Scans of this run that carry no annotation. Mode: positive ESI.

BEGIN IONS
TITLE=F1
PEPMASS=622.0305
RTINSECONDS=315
85.0162 3
89.0452 3
199.0937 3
206.1359 28
207.1415 3
228.9079 3
248.9769 3
267.9509 3
270.0896 3
273.9604 4
290.9264 5
291.9493 3
325.1157 6
325.1447 17
326.0994 3
326.1860 3
347.9741 3
351.9558 4
354.1082 3
366.1694 3
375.2057 4
376.2198 4
390.1461 3
393.9669 5
411.9764 3
413.9980 4
420.7570 3
437.1783 5
438.1926 4
455.9838 4
475.9868 6
478.0089 6
540.0051 8
542.4126 3
620.3529 5
622.0293 100
END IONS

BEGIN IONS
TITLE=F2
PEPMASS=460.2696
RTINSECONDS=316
89.0559 26
103.0387 23
107.0841 22
113.9709 36
119.0829 92
133.0908 21
136.0839 26
152.0440 23
154.0201 21
156.9890 22
166.0890 32
167.1190 26
191.1376 23
192.1260 23
197.9172 25
211.9311 85
233.9611 30
244.1549 28
273.1733 21
281.1401 37
299.1578 21
355.1490 35
362.3355 23
383.3282 32
388.7626 33
394.1294 50
396.1768 24
397.1899 26
412.1415 23
413.1388 31
415.2142 100
416.2134 67
417.1489 43
457.3194 35
458.3399 22
460.2650 90
END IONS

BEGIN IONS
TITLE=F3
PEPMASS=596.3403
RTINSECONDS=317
89.0585 7
125.1263 3
174.1172 4
175.0964 4
183.1770 4
189.0395 4
193.0473 4
210.1162 4
213.2351 3
239.1523 3
263.1191 4
266.1575 6
268.2259 3
281.1152 4
286.2394 4
289.2123 3
299.1959 6
302.0698 5
303.1631 4
313.2863 4
319.2192 3
328.2885 3
428.2400 5
461.3654 5
482.2672 3
516.3003 4
516.3888 100
517.3849 25
518.3853 8
567.2883 4
579.8784 5
591.3434 4
593.3660 6
594.3193 3
594.3939 5
596.3435 9
END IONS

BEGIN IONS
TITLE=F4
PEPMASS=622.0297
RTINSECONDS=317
142.9350 2
173.1122 3
221.1323 2
227.9865 2
249.9304 2
249.9958 2
274.1763 2
279.1695 2
290.0060 2
302.0820 2
303.1221 3
305.1621 2
309.2540 2
309.9485 2
311.1595 2
325.1407 17
326.1423 3
327.1400 3
330.0071 2
331.9485 3
343.1458 2
353.2023 2
366.1691 5
393.9784 3
399.1311 2
455.9942 2
476.0049 2
481.2711 2
482.2673 2
494.4049 4
529.8069 2
540.0092 7
569.3279 3
587.2865 2
604.4165 2
622.0295 100
END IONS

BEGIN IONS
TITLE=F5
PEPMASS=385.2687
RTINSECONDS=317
79.0533 6
126.0816 6
155.0747 15
175.1085 7
177.1102 5
182.1414 8
185.0912 100
186.0904 9
195.1621 5
203.0997 34
204.1089 6
242.2056 6
273.2156 8
301.2562 5
303.2696 6
310.2356 4
318.2101 5
322.3124 6
325.1895 3
327.1543 4
337.7079 6
342.2163 4
343.2379 6
345.2093 5
385.2712 17
END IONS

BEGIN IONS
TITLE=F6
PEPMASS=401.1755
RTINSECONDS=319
118.0839 16
133.0902 12
154.9354 19
172.9411 10
177.1209 15
221.0928 5
226.2069 14
239.1702 11
270.2414 47
275.1756 14
276.2677 14
290.8361 18
311.1515 8
337.1389 25
341.2504 14
355.1496 41
356.1455 12
359.2209 21
359.2522 12
360.1643 24
369.2494 17
373.1530 34
374.1550 18
378.1581 100
378.3379 10
378.4561 9
379.1583 20
380.1956 14
391.1310 14
396.1418 8
396.1819 12
397.1838 13
399.2936 16
END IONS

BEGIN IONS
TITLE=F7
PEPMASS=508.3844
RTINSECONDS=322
87.0429 3
132.0996 3
145.0494 4
176.0056 3
181.1222 4
186.1133 3
226.2075 5
244.2225 3
261.0777 3
270.2411 14
271.2464 6
282.1900 3
300.2138 4
301.1419 4
314.2291 3
314.2662 68
315.2710 10
326.2160 14
326.2754 4
327.2156 5
339.1955 4
358.2919 100
359.2958 17
360.2995 4
377.2455 3
402.3184 88
403.3250 17
404.3251 8
446.3429 22
447.3383 4
462.3659 3
490.3728 36
491.3664 7
499.8585 5
506.3563 3
508.3823 71
END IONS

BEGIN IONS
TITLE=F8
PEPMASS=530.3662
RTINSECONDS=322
103.0734 5
133.0892 3
147.0993 3
175.0407 5
183.0807 4
183.1708 3
197.1310 6
204.1170 1
206.1396 6
217.0995 2
228.1149 1
243.1608 6
251.2009 4
255.0938 3
258.0618 4
261.1319 3
282.1016 1
282.7996 1
305.1813 3
319.2310 2
325.1395 2
336.2460 2
347.9996 2
359.3030 2
382.2711 3
384.2072 6
407.1706 4
446.3528 6
448.3766 2
452.3491 7
476.9231 1
511.1542 2
525.2861 2
527.8051 3
530.3637 100
END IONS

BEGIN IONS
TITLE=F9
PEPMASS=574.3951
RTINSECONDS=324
102.0691 10
118.0594 12
123.1143 9
133.0828 13
147.0951 6
193.0482 9
212.1358 8
248.0912 7
273.1733 8
289.1494 38
306.2454 6
309.1679 5
311.1308 13
315.1990 5
319.2219 7
322.6859 12
330.1631 9
334.2045 4
350.2213 13
365.2554 8
369.1544 8
371.3213 8
397.2313 5
430.7628 12
439.2428 4
469.2408 5
479.3029 5
496.3771 5
513.0238 6
531.0327 8
542.0375 8
558.0455 8
571.3095 5
572.3664 6
572.8189 5
574.3881 100
END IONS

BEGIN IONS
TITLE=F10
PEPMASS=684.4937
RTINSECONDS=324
131.1043 6
153.0715 7
177.1135 6
226.2161 9
226.2396 7
241.1236 6
264.1793 9
270.2453 7
314.2614 10
317.2715 5
338.1064 6
344.2634 6
347.2211 6
358.2979 29
359.2966 14
402.2754 7
402.3192 58
403.3195 16
446.3427 100
447.3455 24
448.3447 8
490.3748 92
491.3741 24
492.3763 9
534.3993 45
535.4052 25
536.4006 9
539.2975 6
578.4294 7
599.9473 6
631.2797 6
640.4512 17
644.2799 5
667.3345 5
681.9155 6
684.4884 88
END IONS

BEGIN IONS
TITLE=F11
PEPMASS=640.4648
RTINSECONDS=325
87.0456 17
87.0740 15
101.0594 18
103.0368 18
103.0756 14
125.0987 21
253.2069 14
265.1657 17
276.1483 12
277.2184 13
305.1510 16
309.9005 11
328.0952 14
328.2122 10
329.0155 16
331.1781 11
358.2978 19
359.2166 38
372.2191 11
373.1271 12
400.2318 15
402.3232 66
403.3294 10
425.2242 12
446.3449 100
464.3026 13
475.3666 11
490.3669 28
535.3899 14
560.4094 13
613.3642 13
614.3422 10
624.3500 12
636.3541 13
637.8972 33
638.4467 13
END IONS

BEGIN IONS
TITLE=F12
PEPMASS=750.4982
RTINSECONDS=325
103.0709 14
177.1100 10
254.2579 7
261.1339 5
262.1358 11
263.1830 5
305.1547 11
311.0773 5
325.1400 5
331.2206 4
349.1890 6
350.1862 3
363.1694 5
416.1941 4
424.1758 7
433.1723 7
443.0618 4
447.3484 4
513.3521 3
534.3931 4
541.1761 7
556.3788 13
583.1072 4
601.3774 9
617.3096 7
627.9600 4
647.2809 6
673.3400 3
673.3793 5
690.3467 4
697.2787 4
710.3530 4
729.5102 5
747.4825 11
748.4815 8
750.4990 100
END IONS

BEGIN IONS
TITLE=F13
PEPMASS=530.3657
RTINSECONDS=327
87.0438 11
101.0556 5
133.0837 15
170.0856 3
202.0427 5
226.8674 5
228.1156 8
245.1591 6
246.2248 5
247.1246 3
247.1688 6
254.2478 13
261.1867 8
265.1878 5
289.1976 7
361.2158 4
369.2210 4
369.6896 2
371.2186 3
385.1559 7
397.2833 6
405.2163 9
432.3710 1
465.2086 6
469.2882 2
489.3438 2
497.2563 6
503.2714 1
503.3175 6
511.0166 9
527.8219 7
528.8142 10
530.3651 100
END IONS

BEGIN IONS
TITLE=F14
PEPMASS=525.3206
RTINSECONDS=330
87.0409 63
106.0383 53
120.0863 78
133.0991 55
147.1138 97
178.1114 68
184.1343 59
189.1539 66
205.1456 77
215.0132 47
249.1778 74
271.1456 59
277.2146 56
282.2143 46
283.1912 59
286.1204 72
287.1486 45
299.1821 63
343.1898 58
355.1548 56
371.2411 70
405.2621 41
427.2883 49
435.1771 64
445.2467 72
445.3208 53
454.9427 40
457.3395 60
458.3411 59
469.2857 57
483.2995 100
485.1920 41
522.4140 65
523.2173 62
523.2792 92
523.3228 73
END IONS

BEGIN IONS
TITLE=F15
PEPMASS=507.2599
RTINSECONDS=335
105.0648 8
126.0965 7
168.1357 5
191.0326 4
193.1214 6
199.1641 6
205.1464 8
206.1363 6
231.0503 5
235.1569 6
268.2233 6
272.2640 6
298.1561 8
307.7048 7
314.2700 6
319.1190 7
339.2578 6
344.2712 6
354.2495 5
357.1771 6
358.2814 7
358.3243 6
383.2704 9
405.3260 6
411.3234 4
424.3439 4
427.3011 100
427.3657 4
428.3088 12
429.2981 4
453.1618 4
463.2319 13
464.2298 4
466.1678 6
503.9576 7
505.3206 5
END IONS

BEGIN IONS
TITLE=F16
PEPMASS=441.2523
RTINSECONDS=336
111.1118 24
133.0824 52
151.0946 19
153.1217 26
175.0915 24
177.1054 19
195.1223 100
216.1304 21
225.1278 19
249.0793 22
261.1487 20
262.1302 20
267.2048 23
281.2083 20
300.7060 19
305.1975 21
315.1465 26
317.2121 21
318.2044 20
337.2472 19
339.2035 20
356.7508 29
361.2883 94
362.3007 25
363.3418 18
364.3368 33
385.3077 25
388.1660 30
394.8638 19
399.1813 40
399.3447 20
408.7859 19
423.2037 19
423.3336 44
430.8038 23
431.2971 26
END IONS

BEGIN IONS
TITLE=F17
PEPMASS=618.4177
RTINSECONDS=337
121.0936 2
133.0786 1
175.1381 1
193.0441 1
205.0975 2
206.1439 2
227.9254 1
228.0729 1
247.9412 2
250.9247 1
259.0627 1
261.1394 1
265.9424 1
274.9297 1
286.7068 2
292.2318 1
292.9277 2
294.9343 1
297.2310 2
309.9630 1
319.2870 1
325.9648 1
371.9698 1
391.9955 1
394.1527 1
428.3146 1
496.0114 2
500.8195 2
537.4000 1
540.0032 3
582.3248 1
607.9346 1
616.3850 2
616.4312 2
616.8682 2
618.4194 100
END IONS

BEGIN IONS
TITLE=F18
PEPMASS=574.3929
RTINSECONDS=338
118.0911 3
133.0914 4
177.0992 4
184.0399 5
189.1085 3
200.1780 3
221.1416 3
235.1456 3
240.2316 4
254.2349 3
323.1990 5
327.1974 7
333.1853 4
360.2019 3
369.2050 3
384.2506 3
389.2127 3
405.7419 3
419.2004 3
421.2050 5
437.3894 3
481.2007 3
481.3780 3
493.2967 6
493.3656 9
494.3155 5
494.3800 6
495.2166 4
495.4024 5
498.3909 7
511.2895 3
519.3154 3
554.3867 4
572.3417 3
572.4516 5
574.3948 100
END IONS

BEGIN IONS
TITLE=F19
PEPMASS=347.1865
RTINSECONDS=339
176.0686 9
191.1386 6
194.0760 8
194.1652 9
213.1323 11
226.2155 37
227.1947 8
239.2156 6
267.2280 100
268.2355 16
268.8943 4
269.8095 4
273.2068 6
273.2394 5
283.1648 4
284.2157 5
285.2247 4
287.2130 10
301.2196 6
302.9283 5
308.2519 28
310.8835 3
313.1835 7
313.2533 3
328.2623 8
331.1859 5
345.2664 5
347.1841 6
END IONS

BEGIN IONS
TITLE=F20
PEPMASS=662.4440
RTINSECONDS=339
133.0838 12
145.0481 8
148.1116 9
170.1193 7
177.1086 7
221.1364 12
237.0791 7
245.2479 6
247.9285 5
254.2409 8
261.1671 7
262.2722 8
283.1943 7
295.2429 6
301.2071 6
319.2858 5
341.2458 9
361.2914 11
391.0590 7
394.2858 6
397.2649 8
439.2618 9
483.2975 6
513.3506 6
536.3562 6
537.3458 10
542.3760 5
566.4147 7
569.4064 6
583.4653 6
598.4144 6
622.0338 9
632.8801 8
646.2810 6
660.2632 9
662.4411 100
END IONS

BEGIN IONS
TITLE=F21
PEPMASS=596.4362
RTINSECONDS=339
142.1194 6
143.1051 5
181.1366 7
195.1351 6
205.1393 8
206.1347 5
222.1380 7
262.0482 6
272.2202 5
285.1853 5
314.2720 21
315.2492 5
335.2820 6
358.3060 7
402.3180 14
424.2264 6
427.7587 7
437.7624 9
446.3564 11
451.1453 5
471.3351 16
487.2503 5
493.2542 6
511.4134 5
513.3953 6
514.3421 6
514.3837 8
515.3559 100
516.3593 24
517.3631 13
538.2758 5
552.4327 8
583.3704 7
588.8810 8
594.3671 7
596.4335 26
END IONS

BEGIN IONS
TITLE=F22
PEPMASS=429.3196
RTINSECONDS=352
89.0576 5
99.1158 8
107.0674 5
127.1458 5
151.0961 9
152.0843 4
165.0923 4
169.1187 4
175.1536 4
183.2075 4
187.0365 4
187.1445 3
199.1671 4
205.1910 2
221.1339 3
231.1671 3
235.1437 3
241.1641 6
259.2396 4
267.2135 4
277.2034 3
289.2686 12
311.1342 1
333.2985 62
334.2570 2
334.2984 8
347.9707 2
350.3157 7
369.2350 5
406.2260 2
407.1493 4
419.2320 5
425.1959 5
427.3000 3
427.3372 2
429.3173 100
END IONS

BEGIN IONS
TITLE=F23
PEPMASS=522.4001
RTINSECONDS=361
212.2374 2
240.2302 100
241.2343 18
284.2612 2
399.3044 8
443.3334 90
444.3362 19
445.3373 3
478.3713 8
479.3751 5
494.4078 4
522.4008 57
END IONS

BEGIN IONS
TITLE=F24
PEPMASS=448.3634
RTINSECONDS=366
212.2370 3
228.1261 3
254.2469 100
255.2491 19
256.2533 3
257.2682 2
277.2127 2
345.2294 2
350.3147 3
406.3417 4
435.2099 3
448.3613 19
END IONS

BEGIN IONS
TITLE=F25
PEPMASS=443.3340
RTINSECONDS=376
85.0982 4
105.0726 4
106.0715 3
113.1344 3
123.1151 4
133.0859 6
135.1147 4
137.1399 4
141.1592 3
151.0950 3
175.1422 3
188.1473 4
195.1398 4
208.1794 3
217.1895 7
227.1439 3
227.1998 17
228.2049 6
241.1917 4
260.2683 4
276.1529 4
315.1848 4
333.1831 5
339.3070 3
347.3257 10
361.6935 4
364.3424 6
381.1706 3
402.1794 3
407.3454 5
425.3523 4
427.3066 4
440.7552 3
441.3752 6
441.7596 9
443.3356 100
END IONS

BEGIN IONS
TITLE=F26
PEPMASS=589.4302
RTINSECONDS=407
89.0586 1
132.1048 1
133.0865 1
148.1099 1
173.1178 1
177.1088 2
184.1819 1
188.1253 2
191.1170 1
221.1490 3
223.0893 2
223.1445 2
237.0689 1
240.1068 1
263.1588 1
273.2345 1
291.1610 1
305.2528 1
331.2637 1
351.2097 1
395.2410 2
433.2212 1
447.2532 1
470.3523 1
501.2365 1
509.4084 2
509.4572 1
510.4034 1
527.4180 1
553.2770 1
563.3571 1
586.8751 1
587.3332 1
587.4174 1
587.8417 1
589.4261 100
END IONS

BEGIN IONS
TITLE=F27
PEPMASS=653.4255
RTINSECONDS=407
99.1257 3
131.1036 3
133.0892 3
175.1152 3
215.1971 4
227.2008 2
235.1511 3
243.1270 3
243.2275 2
273.2109 3
273.2401 2
287.3217 2
289.1546 3
302.0463 3
321.2027 2
322.2415 2
322.9103 3
325.8453 3
355.2934 2
395.2654 4
419.2146 2
477.1627 2
487.3374 2
519.2977 4
553.3111 3
562.3624 4
575.4191 8
577.3325 3
578.3307 2
579.7415 3
587.4071 3
631.0927 3
650.3513 4
651.3957 3
651.4304 4
653.4213 100
END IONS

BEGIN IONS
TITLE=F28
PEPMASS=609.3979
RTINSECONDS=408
89.0579 4
95.0479 4
103.0718 6
133.0783 4
161.1151 4
164.0237 3
227.1949 8
229.2180 5
243.1198 6
243.2295 6
249.1789 3
261.2208 4
283.2836 3
288.2602 3
302.2866 3
307.2158 3
309.1763 4
349.1730 3
362.0972 3
386.2086 3
391.1086 3
412.2844 4
487.3628 8
509.2579 3
509.4011 4
510.4035 5
526.4234 3
531.3860 39
532.3870 9
571.3076 4
591.3622 4
606.3903 4
606.8849 8
607.3950 9
607.7047 3
609.3973 100
END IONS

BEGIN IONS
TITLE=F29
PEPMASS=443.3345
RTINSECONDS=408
89.0578 2
107.0806 3
109.1036 3
125.1293 3
127.1465 2
135.0471 2
136.1179 3
149.1373 2
159.1122 2
161.1290 4
167.1084 2
173.1310 2
182.1035 3
203.1765 6
206.1588 4
215.1843 3
217.1564 4
219.1671 2
229.2132 2
229.2249 2
273.2235 2
285.1340 2
295.2439 2
298.2736 2
328.1978 3
340.2022 2
361.3293 7
409.2634 3
422.3416 2
424.3698 3
425.3661 3
434.8124 2
438.1120 2
441.3691 6
441.5281 2
443.3359 100
END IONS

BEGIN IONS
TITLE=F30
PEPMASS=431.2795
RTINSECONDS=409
109.0630 17
117.0507 11
133.0811 17
137.1313 14
203.1874 19
209.1170 12
215.1718 17
228.1141 19
235.1601 8
272.1595 12
282.8334 11
287.1413 12
311.2892 79
314.1942 15
327.1474 9
329.1833 18
353.1763 11
373.2442 13
377.1964 8
391.2358 11
394.2527 17
394.3182 7
407.1714 12
415.3239 17
417.2473 11
429.3179 100
431.2753 65
END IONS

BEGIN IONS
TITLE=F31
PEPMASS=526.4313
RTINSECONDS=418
89.0594 31
89.0797 16
113.1292 9
129.0916 12
133.0838 49
140.0670 10
147.0954 13
175.1279 15
177.1091 25
199.1657 11
224.1422 10
226.0973 13
228.1249 23
235.1520 13
243.2279 9
297.1776 9
311.1940 10
315.2809 11
323.1967 8
327.1983 100
328.1997 22
339.2770 14
352.2121 11
363.1699 12
411.3560 10
443.3462 19
449.3882 21
483.3617 9
502.0710 9
509.3478 10
509.3962 8
511.4005 12
524.3495 16
524.4398 24
524.8203 11
526.4376 56
END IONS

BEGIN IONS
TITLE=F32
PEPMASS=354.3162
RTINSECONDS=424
81.0657 10
97.0480 10
99.0628 9
113.0757 17
131.0899 9
135.0786 8
161.1307 13
178.1356 11
185.0293 9
195.1798 10
227.0554 6
290.2789 11
313.2849 13
331.2497 7
331.3048 65
332.2954 11
333.2930 11
336.2551 11
349.2974 7
352.3519 2
354.3162 100
END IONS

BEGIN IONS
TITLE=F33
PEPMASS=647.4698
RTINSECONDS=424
115.0718 1
132.1200 1
151.0992 1
159.1322 2
177.1244 1
195.1224 1
235.0948 1
254.1164 1
259.2252 1
271.2000 1
307.2178 1
331.2449 1
341.2254 1
343.3017 1
345.9680 1
374.8468 1
421.3355 1
436.9297 1
439.8907 1
453.2762 1
469.1565 1
473.2295 1
519.9743 1
529.6438 1
587.0372 1
587.3729 1
629.4757 1
641.4026 1
644.4644 2
645.3864 1
645.4441 1
647.4655 100
END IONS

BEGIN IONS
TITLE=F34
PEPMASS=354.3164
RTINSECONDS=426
83.0831 10
99.0415 8
99.0581 13
101.0634 17
113.0701 12
121.1014 11
137.1316 8
142.1149 15
154.1042 11
157.1116 10
158.0955 13
159.1254 14
179.1746 15
180.1772 12
215.0195 10
217.0779 13
222.8062 13
227.1272 22
243.2096 15
264.2352 10
265.8294 13
285.2637 8
295.2801 7
307.2022 7
311.9156 15
313.2901 14
315.2787 9
329.2838 9
331.3006 96
332.3074 46
332.3718 10
333.3053 16
335.2759 7
338.3444 6
352.3414 15
354.3152 100
END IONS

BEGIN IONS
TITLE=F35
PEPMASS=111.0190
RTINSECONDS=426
89.5064 100
98.5138 31
100.5063 23
END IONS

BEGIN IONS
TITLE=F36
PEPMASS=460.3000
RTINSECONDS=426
99.1076 19
165.1736 30
168.1176 17
170.0969 18
177.1111 24
204.1829 21
207.1785 22
208.1163 25
210.1890 13
225.0407 23
229.2133 18
232.1300 28
265.1602 20
267.2608 19
269.1974 23
273.0980 15
297.0816 16
297.6746 28
299.0690 23
299.2349 15
331.2838 18
336.1640 20
352.1971 21
371.1027 18
380.2455 18
395.8083 14
400.1913 19
408.2252 21
416.3172 20
438.2834 20
439.3518 23
457.2762 19
457.8255 13
458.3040 19
458.3650 17
460.3022 100
END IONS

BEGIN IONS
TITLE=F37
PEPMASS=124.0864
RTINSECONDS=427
82.4069 2
124.0853 100
END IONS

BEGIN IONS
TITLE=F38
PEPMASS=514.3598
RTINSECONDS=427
87.0398 34
89.0570 46
97.0592 42
103.0742 85
125.1332 32
129.1368 33
133.0839 37
155.1830 38
159.1133 39
171.1659 54
177.1152 100
183.0959 30
191.1233 78
197.2229 41
199.0922 55
199.1617 34
265.1912 35
271.1431 30
274.2473 30
285.3062 34
290.9236 30
314.2344 31
318.0876 33
324.8489 33
327.2142 34
331.2773 30
334.1916 30
378.7628 37
417.2571 39
443.3007 37
455.3420 30
495.3716 55
511.3108 32
511.3466 33
511.8283 40
514.3666 48
END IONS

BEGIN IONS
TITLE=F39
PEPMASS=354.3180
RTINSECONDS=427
89.0568 5
95.0163 7
101.0572 5
111.0615 6
113.0799 5
131.0883 8
139.1484 4
140.0914 4
147.0883 3
171.0414 5
184.9539 4
201.1487 4
211.1954 4
216.9217 4
223.2393 4
227.1310 7
228.1202 10
245.2307 3
253.1812 4
267.1678 3
273.2178 5
295.2785 4
296.2840 5
313.2931 17
331.2171 3
331.3005 75
332.3060 18
333.3211 4
335.2987 4
336.2814 3
338.2994 5
339.3405 4
347.6985 5
349.3109 3
352.3577 4
354.3144 100
END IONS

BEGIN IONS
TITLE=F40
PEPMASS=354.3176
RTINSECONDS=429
95.0817 8
111.0623 22
113.0869 11
147.0858 11
161.0926 4
163.9968 10
197.1661 13
220.9302 10
221.0328 10
228.1233 22
235.2431 10
254.0741 15
293.2446 6
295.2898 13
296.2885 8
313.2897 28
314.3007 9
329.1625 6
331.3024 100
332.3009 56
337.0515 3
338.3381 6
339.2870 9
349.3153 15
354.3208 78
END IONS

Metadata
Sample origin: Homo sapiens
Mass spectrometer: maXis
Preparation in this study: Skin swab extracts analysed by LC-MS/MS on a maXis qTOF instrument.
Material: skin swab extract
Title: skin swabs
